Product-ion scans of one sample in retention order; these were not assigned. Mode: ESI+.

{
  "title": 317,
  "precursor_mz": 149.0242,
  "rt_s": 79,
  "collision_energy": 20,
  "peaks": [[121.0368,10000]]
}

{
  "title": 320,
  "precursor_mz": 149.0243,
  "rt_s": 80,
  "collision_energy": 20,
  "peaks": [[149.0335,10000]]
}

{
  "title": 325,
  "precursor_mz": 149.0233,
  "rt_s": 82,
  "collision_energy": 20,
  "peaks": [[122.0354,10000]]
}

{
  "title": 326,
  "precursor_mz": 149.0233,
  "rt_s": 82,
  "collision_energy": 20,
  "peaks": [[110.0882,10000]]
}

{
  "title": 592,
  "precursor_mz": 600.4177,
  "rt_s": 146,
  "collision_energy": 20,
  "peaks": [[351.2206,5615],[254.1850,4006],[251.1774,10000],[235.1441,3689],[157.0941,4397],[147.1144,4292],[145.1047,4741],[143.0833,6172],[107.0878,7661],[105.0768,3618]]
}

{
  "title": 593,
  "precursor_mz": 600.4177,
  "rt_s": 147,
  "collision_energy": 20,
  "peaks": [[319.1953,6421],[285.1818,5498],[235.1469,5117],[233.1588,10000],[224.1570,4346],[223.1493,4539],[181.1049,4307],[157.0993,5386],[147.0787,6963],[119.0925,4426]]
}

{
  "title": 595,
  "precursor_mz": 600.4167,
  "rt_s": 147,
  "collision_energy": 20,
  "peaks": [[215.1373,5356],[211.1522,3188],[176.1082,8730],[175.1078,3838],[171.1128,6221],[167.1073,5757],[157.1005,6128],[155.1005,3313],[145.1036,5815],[109.0481,10000]]
}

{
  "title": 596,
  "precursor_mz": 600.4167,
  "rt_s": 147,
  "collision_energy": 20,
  "peaks": [[359.2440,10000],[287.1910,3115],[255.1704,3320],[211.1465,5918],[197.1326,4211],[171.1258,4177],[157.0914,6128],[121.0991,3481],[119.0874,5103],[109.1002,3115]]
}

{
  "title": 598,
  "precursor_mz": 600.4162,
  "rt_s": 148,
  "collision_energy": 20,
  "peaks": [[340.2125,10000],[291.2061,3303],[271.1562,3069],[237.1635,2949],[215.1377,7197],[199.1568,3186],[175.1137,3481],[171.1164,4573],[145.1024,2949],[107.0893,3083]]
}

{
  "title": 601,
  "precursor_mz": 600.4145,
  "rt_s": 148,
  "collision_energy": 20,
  "peaks": [[278.1990,3435],[269.1930,3391],[256.1830,10000],[198.1379,6782],[197.1409,4695],[157.1039,8740],[147.0681,6479],[145.1033,7798],[134.1026,5088],[107.0864,3740]]
}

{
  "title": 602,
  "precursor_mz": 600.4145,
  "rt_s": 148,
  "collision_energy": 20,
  "peaks": [[311.1868,6211],[221.1332,4900],[183.1241,2649],[173.1250,2507],[171.1118,10000],[161.0973,2764],[133.1052,3076],[125.0548,2478],[121.1056,3647],[107.0849,3618]]
}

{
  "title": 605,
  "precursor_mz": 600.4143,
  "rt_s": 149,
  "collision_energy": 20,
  "peaks": [[487.9064,2620],[221.1525,4863],[198.1305,2494],[179.1483,10000],[167.1096,2065],[159.0872,2217],[133.1079,4663],[121.1047,3601],[109.1043,2241],[107.0906,2292]]
}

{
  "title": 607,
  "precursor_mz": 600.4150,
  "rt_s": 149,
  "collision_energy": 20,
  "peaks": [[255.1708,3708],[168.0835,10000],[161.0833,5830],[159.1232,3540],[157.1005,4492],[145.1002,4556],[135.0837,4111],[133.1080,9512],[121.0948,4849],[119.0875,3728]]
}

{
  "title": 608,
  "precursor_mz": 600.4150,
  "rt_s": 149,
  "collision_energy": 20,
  "peaks": [[253.1757,7256],[209.1357,8140],[200.9287,7456],[195.1197,6699],[169.1021,7192],[167.1149,10000],[157.1048,6582],[133.1049,6978],[119.0849,7290],[107.0895,7441]]
}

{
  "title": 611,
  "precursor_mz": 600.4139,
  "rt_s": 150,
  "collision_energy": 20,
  "peaks": [[584.3934,2949],[237.1623,3157],[233.1532,2981],[211.1417,3865],[173.1328,3015],[171.1163,3440],[157.0993,2964],[145.1019,8262],[121.1041,4370],[107.0862,10000]]
}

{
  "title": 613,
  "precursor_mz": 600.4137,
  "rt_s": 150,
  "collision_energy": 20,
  "peaks": [[209.1358,3882],[197.1325,4585],[193.1114,5479],[185.1336,4233],[183.1167,4624],[167.1022,4954],[157.1037,10000],[145.1033,5630],[121.1015,5679],[119.0875,3953]]
}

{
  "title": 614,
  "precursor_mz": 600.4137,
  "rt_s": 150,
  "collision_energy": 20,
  "peaks": [[255.1766,5044],[223.1496,4421],[197.1325,4351],[171.1159,5029],[169.0997,5244],[157.1009,5454],[145.1004,10000],[135.1081,4873],[121.0995,4429],[107.0869,5664]]
}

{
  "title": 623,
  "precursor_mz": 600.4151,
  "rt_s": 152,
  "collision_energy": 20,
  "peaks": [[237.1669,8223],[233.1515,7231],[197.1306,9585],[159.1158,9829],[157.1000,6445],[145.1023,10000],[133.1028,6929],[131.0871,6421],[121.1035,8657],[119.0874,7720]]
}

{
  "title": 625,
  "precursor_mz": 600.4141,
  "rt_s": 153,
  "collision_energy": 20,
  "peaks": [[233.1562,6284],[197.1307,5142],[173.1300,5801],[171.1194,5845],[157.1047,7461],[149.0941,5107],[145.1054,10000],[121.1036,6440],[119.0869,7344],[107.0854,7144]]
}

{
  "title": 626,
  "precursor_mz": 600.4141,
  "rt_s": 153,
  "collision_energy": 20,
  "peaks": [[195.1184,5791],[167.1106,6260],[159.1151,9409],[157.1075,8857],[145.1006,6123],[133.1018,7505],[131.0867,6787],[129.0693,5317],[109.0987,7661],[107.0872,10000]]
}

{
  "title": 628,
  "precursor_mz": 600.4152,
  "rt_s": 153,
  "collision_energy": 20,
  "peaks": [[255.1735,5454],[227.1334,10000],[221.1520,5435],[211.1478,5864],[171.1173,5312],[157.1033,9697],[145.1017,7773],[121.1037,6865],[107.0872,7476],[105.0721,5332]]
}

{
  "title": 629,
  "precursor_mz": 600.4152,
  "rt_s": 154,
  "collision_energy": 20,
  "peaks": [[237.1649,6631],[209.1326,5532],[183.1166,10000],[171.1174,6855],[167.1084,5889],[159.1201,6177],[145.1031,7007],[133.1056,5596],[119.0855,5210],[107.0896,6997]]
}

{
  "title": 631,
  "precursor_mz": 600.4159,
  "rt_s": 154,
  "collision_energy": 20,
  "peaks": [[255.1745,5142],[233.1489,5796],[171.1185,10000],[169.0978,7705],[161.1024,5005],[157.0981,4751],[145.1026,7075],[143.0869,6616],[131.0852,5791],[121.1034,4753]]
}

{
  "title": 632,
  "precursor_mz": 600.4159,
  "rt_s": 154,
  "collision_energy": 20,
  "peaks": [[249.1642,7354],[209.1384,7388],[195.1172,8149],[183.1211,6411],[171.1216,9507],[159.1164,8457],[147.1202,6118],[145.1014,8755],[143.0892,5957],[107.0880,10000]]
}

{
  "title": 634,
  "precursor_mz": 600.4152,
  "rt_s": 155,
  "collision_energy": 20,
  "peaks": [[233.1550,8950],[199.1470,8965],[185.1188,6709],[157.0932,6821],[145.1017,10000],[143.0916,7026],[133.1028,7778],[122.1052,7021],[119.0835,6606],[107.0830,7554]]
}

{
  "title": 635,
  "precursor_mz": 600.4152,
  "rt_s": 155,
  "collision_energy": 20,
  "peaks": [[255.1767,9092],[209.1358,7158],[201.1367,8560],[197.1328,8950],[171.1139,8462],[167.1061,7188],[145.1015,7471],[133.1001,7393],[121.1007,10000],[107.0825,8354]]
}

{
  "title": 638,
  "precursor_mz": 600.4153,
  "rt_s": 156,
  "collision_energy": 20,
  "peaks": [[255.1752,7876],[233.1600,6392],[211.1490,9243],[157.1002,9839],[145.0956,8931],[143.0857,5796],[135.1184,8267],[133.1013,6201],[121.1013,10000],[107.0881,6494]]
}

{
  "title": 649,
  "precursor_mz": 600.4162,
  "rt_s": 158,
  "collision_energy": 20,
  "peaks": [[233.1561,4426],[203.1331,4365],[197.1286,5815],[185.1264,5454],[159.1201,10000],[157.1010,4324],[145.0979,4771],[135.1145,3989],[121.1022,6055],[105.0667,8652]]
}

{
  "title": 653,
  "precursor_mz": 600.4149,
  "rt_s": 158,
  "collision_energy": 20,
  "peaks": [[586.3773,3879],[335.2210,3030],[287.1926,2634],[233.1526,2637],[223.1474,10000],[201.1154,3132],[183.1118,5259],[169.1003,2634],[145.1031,3464],[143.0834,4338]]
}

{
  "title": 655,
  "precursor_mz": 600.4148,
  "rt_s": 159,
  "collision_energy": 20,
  "peaks": [[303.2047,4607],[255.1741,3965],[209.1351,4187],[197.1266,5469],[184.1141,4385],[171.1170,4043],[159.1178,4187],[143.0840,6157],[133.1029,10000],[125.0983,3694]]
}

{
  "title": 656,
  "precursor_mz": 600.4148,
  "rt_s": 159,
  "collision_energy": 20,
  "peaks": [[255.1730,3689],[221.1544,5342],[186.1472,4326],[183.1106,7300],[173.1063,3975],[171.1151,3975],[159.1197,10000],[157.1029,7090],[145.1013,5947],[121.0996,3738]]
}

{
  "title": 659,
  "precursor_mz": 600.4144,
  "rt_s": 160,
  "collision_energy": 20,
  "peaks": [[498.9991,7930],[303.1863,4338],[287.1918,5723],[237.1474,10000],[221.1544,7661],[209.1350,3965],[193.1080,9482],[147.1172,9507],[121.1039,4685],[105.0707,4009]]
}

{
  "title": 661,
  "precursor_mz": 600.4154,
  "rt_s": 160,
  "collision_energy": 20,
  "peaks": [[255.1723,3250],[233.1514,2954],[211.1484,2197],[208.1346,3965],[198.1408,2349],[185.1250,2261],[182.0945,10000],[157.1013,2474],[145.1001,3257],[144.0938,2197]]
}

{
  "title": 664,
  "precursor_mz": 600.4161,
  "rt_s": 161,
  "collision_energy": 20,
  "peaks": [[365.2544,6069],[266.1695,6001],[255.1800,10000],[226.1365,6001],[207.1125,6641],[187.1168,5786],[185.1390,6929],[171.1179,8462],[147.1132,8784],[119.0879,8569]]
}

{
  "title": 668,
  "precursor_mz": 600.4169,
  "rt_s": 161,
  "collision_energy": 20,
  "peaks": [[221.1526,8398],[211.1446,5596],[197.1358,5869],[195.1160,9761],[157.1034,8672],[145.0931,10000],[135.0814,5596],[133.1026,9897],[109.0995,5786],[107.0899,6997]]
}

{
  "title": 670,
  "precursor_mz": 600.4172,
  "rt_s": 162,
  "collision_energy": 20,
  "peaks": [[237.1510,4392],[221.1497,3074],[171.1207,3748],[167.0824,10000],[161.1018,3279],[159.1180,3989],[157.0895,5073],[145.0965,9946],[131.0875,3584],[121.1007,3208]]
}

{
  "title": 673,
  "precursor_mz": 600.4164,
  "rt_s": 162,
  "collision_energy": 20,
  "peaks": [[221.1517,10000],[211.1452,6240],[197.1341,5015],[175.1118,3604],[171.1203,4951],[159.1155,5708],[157.1003,4492],[145.1013,5898],[123.0816,7183],[119.0867,3882]]
}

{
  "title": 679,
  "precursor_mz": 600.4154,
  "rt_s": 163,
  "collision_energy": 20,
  "peaks": [[413.2885,6626],[221.1582,10000],[183.1174,7847],[175.1120,7256],[165.0906,6216],[157.1007,8628],[145.1035,8833],[133.1033,7744],[131.0819,8325],[121.1049,7969]]
}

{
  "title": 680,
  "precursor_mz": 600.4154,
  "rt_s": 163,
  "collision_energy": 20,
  "peaks": [[405.2614,4905],[221.1545,9258],[207.1195,10000],[185.1342,5591],[173.1299,5381],[172.1114,7446],[157.1017,9067],[145.1009,5513],[133.1040,4519],[107.0848,7778]]
}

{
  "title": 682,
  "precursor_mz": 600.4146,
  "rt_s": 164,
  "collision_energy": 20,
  "peaks": [[236.1510,6846],[235.1468,4229],[221.1502,5688],[187.1105,4370],[171.1175,4163],[157.0994,5620],[145.1028,10000],[143.0837,4480],[119.0887,4451],[107.0848,4172]]
}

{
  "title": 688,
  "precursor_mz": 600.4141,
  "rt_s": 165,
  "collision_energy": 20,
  "peaks": [[425.2702,3762],[275.7977,3972],[221.1327,5249],[203.1418,3818],[195.1166,4377],[185.1350,3877],[171.1196,10000],[157.0992,4841],[145.1015,5806],[119.0869,4341]]
}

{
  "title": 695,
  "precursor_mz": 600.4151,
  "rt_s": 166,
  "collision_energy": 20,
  "peaks": [[225.1675,10000],[221.1546,9062],[199.1474,7549],[169.0993,5801],[157.0983,5518],[147.1158,6855],[145.1038,7427],[109.1036,4768],[107.0908,5439],[105.0717,5396]]
}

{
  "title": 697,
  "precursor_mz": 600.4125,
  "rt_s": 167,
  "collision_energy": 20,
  "peaks": [[287.1821,7100],[157.1071,5107],[157.0946,9214],[151.1070,5562],[151.0705,6094],[145.1127,6509],[145.1008,6040],[135.0785,9883],[119.0852,10000],[108.0585,5088]]
}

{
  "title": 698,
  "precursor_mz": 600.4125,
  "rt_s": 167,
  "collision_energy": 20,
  "peaks": [[600.4082,5498],[365.2668,5864],[351.2182,6230],[243.1668,5498],[233.1484,8198],[221.1572,9414],[195.1180,5498],[173.1377,9375],[159.1176,7695],[133.0968,10000]]
}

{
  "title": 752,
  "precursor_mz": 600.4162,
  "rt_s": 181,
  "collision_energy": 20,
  "peaks": [[600.4136,7285],[221.1469,6021],[209.1293,6782],[193.1148,7646],[181.1006,10000],[145.0964,6895],[143.0933,8823],[133.1080,8867],[133.1007,6650],[119.0865,6514]]
}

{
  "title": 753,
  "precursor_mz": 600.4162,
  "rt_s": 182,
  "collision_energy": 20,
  "peaks": [[309.2201,4668],[299.1914,4297],[251.1373,3911],[196.1164,5615],[183.1079,3726],[183.0621,5615],[157.1003,8296],[133.1021,7065],[131.0885,10000],[119.0875,9653]]
}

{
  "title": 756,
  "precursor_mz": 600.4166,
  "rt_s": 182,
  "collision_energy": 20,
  "peaks": [[213.1223,5981],[197.1300,6519],[183.1194,9253],[175.1084,8208],[171.1242,10000],[159.1162,7100],[143.0847,6118],[133.1013,9819],[133.0925,7275],[105.0670,6562]]
}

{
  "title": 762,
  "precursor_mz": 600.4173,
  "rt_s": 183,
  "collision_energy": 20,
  "peaks": [[265.1864,6221],[221.1524,4856],[211.1521,5356],[197.1413,4673],[159.1209,10000],[157.1018,8511],[147.1180,4709],[145.1024,5210],[143.0732,6421],[109.1054,4048]]
}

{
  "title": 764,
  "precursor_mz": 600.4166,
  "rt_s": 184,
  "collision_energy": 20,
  "peaks": [[267.2130,8809],[225.1653,6675],[221.1385,10000],[203.1998,9404],[197.1342,6646],[185.1393,5903],[165.0942,6641],[159.1227,6494],[146.0987,8882],[107.0875,6396]]
}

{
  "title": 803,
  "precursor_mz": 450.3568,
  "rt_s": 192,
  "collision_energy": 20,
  "peaks": [[418.3397,8696],[396.2503,8262],[296.8133,8262],[217.1151,10000],[188.0814,10000],[123.1176,8696]]
}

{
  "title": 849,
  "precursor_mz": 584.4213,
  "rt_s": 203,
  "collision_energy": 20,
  "peaks": [[195.1079,4500],[171.1266,2622],[171.1170,3879],[159.1208,3040],[157.1010,3311],[147.1183,3420],[145.1047,10000],[143.0868,4736],[121.1008,2620],[119.0844,4736]]
}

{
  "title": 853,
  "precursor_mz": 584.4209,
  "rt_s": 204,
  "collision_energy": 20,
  "peaks": [[307.1913,4312],[250.1656,3914],[223.1492,9458],[171.1182,5000],[145.1051,4673],[143.0859,3823],[133.1030,4771],[131.0858,5469],[119.0887,8306],[105.0718,10000]]
}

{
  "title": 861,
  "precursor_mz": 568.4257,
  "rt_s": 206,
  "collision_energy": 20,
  "peaks": [[225.1620,6079],[185.1331,3020],[175.1449,3450],[171.1165,3469],[159.1170,5366],[158.1056,4387],[145.1020,10000],[134.1045,7368],[131.0835,3081],[105.0722,5693]]
}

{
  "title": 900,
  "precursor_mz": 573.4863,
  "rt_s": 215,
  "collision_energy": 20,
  "peaks": [[573.4823,10000],[261.2239,408],[243.1968,773],[169.1014,605],[159.1230,380],[149.1299,647],[147.1090,506],[135.1292,450],[133.0972,394],[121.1020,492]]
}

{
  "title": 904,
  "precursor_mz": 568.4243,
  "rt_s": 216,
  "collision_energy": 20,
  "peaks": [[241.1958,10000],[233.1424,4324],[222.1406,4756],[186.1272,6157],[185.1313,6953],[169.0993,7515],[145.1003,5894],[143.0873,6841],[119.0882,7134],[103.1029,4973]]
}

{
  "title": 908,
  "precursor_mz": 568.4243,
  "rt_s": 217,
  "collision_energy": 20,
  "peaks": [[476.3911,2625],[263.1871,3000],[173.1365,4624],[169.1087,3159],[161.1338,4792],[157.0852,10000],[147.1191,3291],[145.0916,3147],[120.0925,2791],[118.0775,2458]]
}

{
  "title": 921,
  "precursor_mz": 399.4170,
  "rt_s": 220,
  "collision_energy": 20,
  "peaks": [[181.1128,2542],[179.0825,3115],[157.8496,1721],[139.1501,2213],[129.0567,2705],[125.1289,1885],[112.1183,7539],[111.1140,10000]]
}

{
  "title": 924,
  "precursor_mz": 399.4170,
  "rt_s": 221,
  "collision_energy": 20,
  "peaks": [[227.2078,1575],[185.0736,1812],[176.1488,1417],[139.1470,1575],[133.1028,1417],[111.1136,10000],[111.0975,1575]]
}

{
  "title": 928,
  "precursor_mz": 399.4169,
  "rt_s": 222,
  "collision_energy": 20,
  "peaks": [[381.4146,3408],[340.3381,6479],[321.3188,4658],[167.1291,2046],[158.1539,2727],[154.1756,3181],[111.1237,10000],[111.1159,5342],[108.8645,2046]]
}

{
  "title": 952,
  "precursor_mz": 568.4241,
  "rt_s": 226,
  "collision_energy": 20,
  "peaks": [[415.6754,7539],[199.1524,3560],[197.1404,3311],[197.1255,9883],[197.1142,3408],[185.1291,2651],[173.1351,7583],[145.1042,7246],[133.1026,10000],[119.0840,9131]]
}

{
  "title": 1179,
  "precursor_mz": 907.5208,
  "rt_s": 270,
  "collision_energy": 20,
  "peaks": [[907.5219,2566],[631.2235,2078],[630.2267,4651],[629.2219,8369],[628.2165,2198],[598.1997,1810],[597.1962,3196],[571.2054,2382],[570.2041,5508],[569.2022,10000]]
}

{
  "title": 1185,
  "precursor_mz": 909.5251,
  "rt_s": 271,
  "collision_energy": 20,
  "peaks": [[909.5275,2983],[631.2256,3774],[630.2251,8872],[629.2216,7178],[599.1970,1917],[598.1979,3083],[597.1962,2271],[571.2031,5659],[570.2045,10000],[569.2010,9082]]
}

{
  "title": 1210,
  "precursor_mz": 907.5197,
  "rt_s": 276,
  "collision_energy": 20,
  "peaks": [[631.2185,3591],[630.2276,4922],[629.2306,8330],[629.1782,869],[628.2156,2913],[598.1991,3103],[597.1979,1805],[570.2092,5156],[570.1790,2070],[569.1923,10000]]
}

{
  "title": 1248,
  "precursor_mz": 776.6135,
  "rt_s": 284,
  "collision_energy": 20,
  "peaks": [[666.6328,528],[665.6260,6240],[664.6236,10000],[646.6292,477],[577.5256,632],[313.2764,504],[298.2673,599],[280.2560,697],[185.0813,449],[184.0734,2201]]
}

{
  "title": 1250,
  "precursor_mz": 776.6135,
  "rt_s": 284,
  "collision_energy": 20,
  "peaks": [[666.6658,594],[666.6293,1086],[665.6614,549],[665.6214,4131],[664.6259,10000],[664.6002,4495],[646.5945,696],[262.2469,1548],[184.0762,1550],[184.0672,801]]
}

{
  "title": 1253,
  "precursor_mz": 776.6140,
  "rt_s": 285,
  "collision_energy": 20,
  "peaks": [[666.6412,401],[665.6414,1949],[665.6105,2188],[664.6268,10000],[647.6072,577],[298.2725,967],[280.2602,602],[262.2549,923],[184.0712,1017]]
}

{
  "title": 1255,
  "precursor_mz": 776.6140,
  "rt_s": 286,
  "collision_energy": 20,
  "peaks": [[666.6312,2812],[665.6422,6797],[665.6134,5923],[664.6340,10000],[664.6076,9478],[298.2748,2393],[280.2665,2864],[262.2527,1638],[184.0792,1472],[184.0674,1884]]
}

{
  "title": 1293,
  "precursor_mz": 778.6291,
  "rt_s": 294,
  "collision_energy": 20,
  "peaks": [[668.6588,701],[668.6285,389],[667.6876,303],[667.6423,3315],[666.9077,439],[666.6351,10000],[300.2860,748],[282.2838,547],[184.0719,1552]]
}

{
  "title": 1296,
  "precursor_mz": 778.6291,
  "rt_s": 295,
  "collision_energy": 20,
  "peaks": [[670.3004,428],[667.6422,5483],[666.6327,10000],[649.6126,300],[648.6327,486],[300.2885,1266],[282.2726,608],[184.0724,1044]]
}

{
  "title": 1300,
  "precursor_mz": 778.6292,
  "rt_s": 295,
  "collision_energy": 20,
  "peaks": [[668.6477,1420],[667.6484,4094],[666.6353,10000],[300.2834,1914],[282.2777,1874],[265.2555,462],[264.2651,319],[184.0757,909],[184.0671,781]]
}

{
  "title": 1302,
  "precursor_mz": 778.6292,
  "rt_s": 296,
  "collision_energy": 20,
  "peaks": [[668.6514,1458],[667.6623,967],[667.6389,2979],[666.6324,10000],[300.2848,1049],[282.2882,1166],[282.2697,514],[252.2642,494],[184.0758,1603],[184.0530,1384]]
}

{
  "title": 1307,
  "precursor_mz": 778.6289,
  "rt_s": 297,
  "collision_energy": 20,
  "peaks": [[668.6622,594],[668.6341,686],[667.6473,4421],[666.6346,10000],[648.6313,618],[307.2730,593],[301.2941,508],[300.2913,1632],[265.2602,612],[184.0725,3896]]
}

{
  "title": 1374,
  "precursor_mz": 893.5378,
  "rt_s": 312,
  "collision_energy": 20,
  "peaks": [[893.5344,3040],[617.2403,1714],[616.2391,7056],[615.2397,10000],[614.2350,8286],[584.2266,988],[583.2173,1993],[557.2334,1132],[556.2242,4539],[555.2230,8901]]
}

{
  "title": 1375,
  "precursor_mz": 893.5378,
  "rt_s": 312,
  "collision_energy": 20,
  "peaks": [[893.5370,3699],[617.2501,1289],[616.2398,5093],[615.2405,10000],[614.2368,7183],[584.2171,1383],[583.2166,2064],[557.2260,1361],[556.2260,4368],[555.2224,9419]]
}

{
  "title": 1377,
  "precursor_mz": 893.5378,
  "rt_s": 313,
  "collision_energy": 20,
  "peaks": [[893.5386,3699],[617.2375,1335],[616.2448,5010],[615.2402,9824],[614.2366,5049],[584.2239,1350],[583.2157,2559],[557.2223,2202],[556.2252,5420],[555.2234,10000]]
}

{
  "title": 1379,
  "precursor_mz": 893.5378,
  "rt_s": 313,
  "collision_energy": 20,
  "peaks": [[893.5393,4402],[617.2445,2045],[616.2450,5103],[615.2408,9087],[614.2325,4207],[584.2195,1376],[583.2164,2603],[557.2261,2400],[556.2253,5254],[555.2225,10000]]
}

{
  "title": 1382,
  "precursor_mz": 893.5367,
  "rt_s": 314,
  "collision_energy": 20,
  "peaks": [[893.5384,4011],[617.2444,2190],[616.2432,4888],[615.2430,9146],[614.2359,4092],[584.2195,1300],[583.2162,2754],[557.2242,2352],[556.2246,5400],[555.2217,10000]]
}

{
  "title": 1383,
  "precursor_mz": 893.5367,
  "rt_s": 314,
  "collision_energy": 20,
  "peaks": [[893.5398,4441],[617.2430,1843],[616.2438,4731],[615.2419,9048],[614.2347,3982],[584.2189,1284],[583.2170,2585],[557.2252,2340],[556.2244,5137],[555.2225,10000]]
}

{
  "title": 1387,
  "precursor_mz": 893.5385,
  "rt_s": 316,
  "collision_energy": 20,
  "peaks": [[893.5364,4324],[617.2441,2294],[616.2436,5122],[615.2411,9746],[614.2349,4290],[584.2214,1406],[583.2165,2756],[557.2241,2448],[556.2230,5381],[555.2212,10000]]
}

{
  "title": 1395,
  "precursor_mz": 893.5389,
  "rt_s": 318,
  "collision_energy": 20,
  "peaks": [[893.5415,4644],[617.2452,2047],[616.2440,5332],[615.2414,9585],[614.2355,5332],[584.2218,1460],[583.2153,2883],[557.2255,2233],[556.2251,5098],[555.2218,10000]]
}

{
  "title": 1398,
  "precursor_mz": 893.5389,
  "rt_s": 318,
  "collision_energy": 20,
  "peaks": [[893.5389,4609],[617.2451,2114],[616.2439,5059],[615.2424,10000],[614.2361,5166],[584.2180,1157],[583.2170,2629],[557.2248,2244],[556.2241,5249],[555.2224,9678]]
}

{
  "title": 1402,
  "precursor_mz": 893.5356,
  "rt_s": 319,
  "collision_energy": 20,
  "peaks": [[893.5352,5151],[617.2421,2030],[616.2407,5464],[615.2393,10000],[614.2355,6235],[584.2202,1007],[583.2145,2869],[557.2222,2625],[556.2247,5063],[555.2205,9888]]
}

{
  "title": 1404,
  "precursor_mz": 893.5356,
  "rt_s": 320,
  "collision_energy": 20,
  "peaks": [[893.5345,4875],[617.2413,1893],[616.2429,5483],[615.2406,10000],[614.2357,5952],[584.2200,1080],[583.2185,2334],[557.2219,2080],[556.2233,5103],[555.2209,9268]]
}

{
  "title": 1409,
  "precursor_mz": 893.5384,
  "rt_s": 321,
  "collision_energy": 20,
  "peaks": [[893.5408,4805],[617.2491,1478],[616.2437,5830],[615.2405,10000],[614.2361,7710],[584.2172,1196],[583.2247,1214],[557.2228,1929],[556.2261,4448],[555.2224,8057]]
}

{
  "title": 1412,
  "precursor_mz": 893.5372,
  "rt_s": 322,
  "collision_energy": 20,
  "peaks": [[893.5404,4478],[617.2296,1205],[616.2380,6338],[615.2424,10000],[614.2350,8584],[583.2119,2122],[557.2262,1659],[556.2247,3945],[555.2257,8901],[481.1962,1304]]
}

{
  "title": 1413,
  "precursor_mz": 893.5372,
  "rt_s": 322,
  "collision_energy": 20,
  "peaks": [[893.5259,3154],[617.2491,1196],[616.2382,4167],[615.2422,10000],[614.2335,7046],[583.2205,1414],[557.2225,1440],[556.2227,3115],[555.2220,6094],[481.1783,776]]
}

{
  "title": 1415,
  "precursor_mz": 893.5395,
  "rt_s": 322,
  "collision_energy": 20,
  "peaks": [[893.5446,3374],[616.2775,1401],[616.2411,4492],[615.2414,10000],[614.2391,8975],[614.1988,1113],[583.2153,1410],[557.2261,1837],[556.2275,4236],[555.2195,8979]]
}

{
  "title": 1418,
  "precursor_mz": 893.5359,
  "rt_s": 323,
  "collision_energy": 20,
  "peaks": [[893.5376,4001],[616.2565,3066],[616.2296,2573],[615.2571,4919],[615.2311,8501],[614.2317,10000],[583.2252,1335],[557.2280,1880],[556.2244,4944],[555.2229,4846]]
}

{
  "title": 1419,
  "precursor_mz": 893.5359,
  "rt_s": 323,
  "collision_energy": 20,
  "peaks": [[893.5294,5991],[617.2410,1320],[616.2401,4460],[615.2429,10000],[614.2365,9546],[583.2166,1292],[557.2219,1359],[556.2252,2925],[555.2148,5166],[481.1862,845]]
}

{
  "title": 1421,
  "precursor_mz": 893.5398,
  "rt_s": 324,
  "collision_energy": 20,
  "peaks": [[617.2543,994],[616.2394,4766],[616.2193,1600],[615.2405,10000],[614.2358,8252],[583.2160,2029],[557.2319,899],[556.2170,4043],[555.2261,6475],[481.1940,950]]
}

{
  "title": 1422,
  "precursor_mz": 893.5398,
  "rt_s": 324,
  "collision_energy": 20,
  "peaks": [[893.5320,4294],[616.2508,4226],[615.2413,10000],[615.2128,2803],[614.2360,8335],[584.2220,1893],[557.2275,1777],[556.2242,2852],[555.2310,4849],[555.2057,4099]]
}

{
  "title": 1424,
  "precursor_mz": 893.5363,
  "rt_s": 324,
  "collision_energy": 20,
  "peaks": [[618.2396,894],[617.2379,1757],[616.2396,6152],[615.2402,8633],[614.2346,10000],[584.2079,1029],[583.2007,1440],[557.2112,2047],[556.2260,4553],[555.2204,8931]]
}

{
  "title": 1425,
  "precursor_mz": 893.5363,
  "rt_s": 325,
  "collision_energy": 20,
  "peaks": [[893.5458,4084],[617.2318,1783],[616.2401,5381],[615.2383,10000],[614.2382,9873],[583.2310,981],[557.2216,1296],[556.2311,3018],[555.2172,9248],[552.7153,1160]]
}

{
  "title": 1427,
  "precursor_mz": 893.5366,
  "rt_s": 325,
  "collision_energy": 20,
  "peaks": [[617.2394,929],[616.2542,2168],[616.2213,1462],[615.2371,10000],[614.2380,6021],[583.2122,1126],[556.2324,2229],[556.2079,1147],[555.2227,6958],[481.1892,1571]]
}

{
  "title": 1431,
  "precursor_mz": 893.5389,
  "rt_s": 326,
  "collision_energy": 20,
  "peaks": [[893.5448,2944],[877.6569,1043],[616.2356,4595],[615.2542,7744],[615.2242,5122],[614.2333,10000],[583.2156,2908],[557.2175,1154],[556.2171,3186],[555.2198,8628]]
}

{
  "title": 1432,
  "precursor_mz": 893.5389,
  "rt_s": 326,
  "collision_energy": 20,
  "peaks": [[893.5341,2252],[620.9815,2106],[616.2613,2888],[616.2262,4470],[615.2697,3296],[615.2374,7949],[614.2408,10000],[557.2237,2861],[556.2284,3313],[555.2258,8081]]
}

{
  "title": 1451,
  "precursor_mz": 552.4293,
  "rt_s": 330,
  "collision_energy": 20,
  "peaks": [[460.3636,5542],[317.2116,6880],[295.2241,5352],[253.3051,8916],[223.1515,10000],[201.1675,5479],[187.1313,8599],[119.0810,5312],[107.0872,6626],[105.0699,5352]]
}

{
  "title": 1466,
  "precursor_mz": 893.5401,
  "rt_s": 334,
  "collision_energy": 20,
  "peaks": [[617.2459,868],[616.2542,1949],[616.2262,2625],[615.2449,10000],[614.2585,2281],[614.2313,8975],[556.2293,3621],[555.2241,4697],[482.1819,688],[481.1867,1249]]
}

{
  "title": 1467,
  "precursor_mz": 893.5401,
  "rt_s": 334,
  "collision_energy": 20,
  "peaks": [[893.5380,3091],[617.2454,1066],[616.2370,5171],[615.2416,10000],[614.2347,9971],[557.2302,931],[556.2494,687],[556.2147,1445],[555.2178,6343],[481.1726,618]]
}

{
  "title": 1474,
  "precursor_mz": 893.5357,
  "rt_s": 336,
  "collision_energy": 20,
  "peaks": [[617.2454,878],[616.2471,2195],[616.2228,1124],[615.2430,5820],[614.2379,10000],[557.2289,706],[556.2331,1522],[555.2286,4487],[555.1996,1259],[481.1843,911]]
}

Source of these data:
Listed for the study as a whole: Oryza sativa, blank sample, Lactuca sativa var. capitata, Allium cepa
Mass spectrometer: Waters Xevo G2 Q-Tof
Run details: tissue: pericarp; organism: Citrullus lanatus subsp. Vulgaris
Dataset: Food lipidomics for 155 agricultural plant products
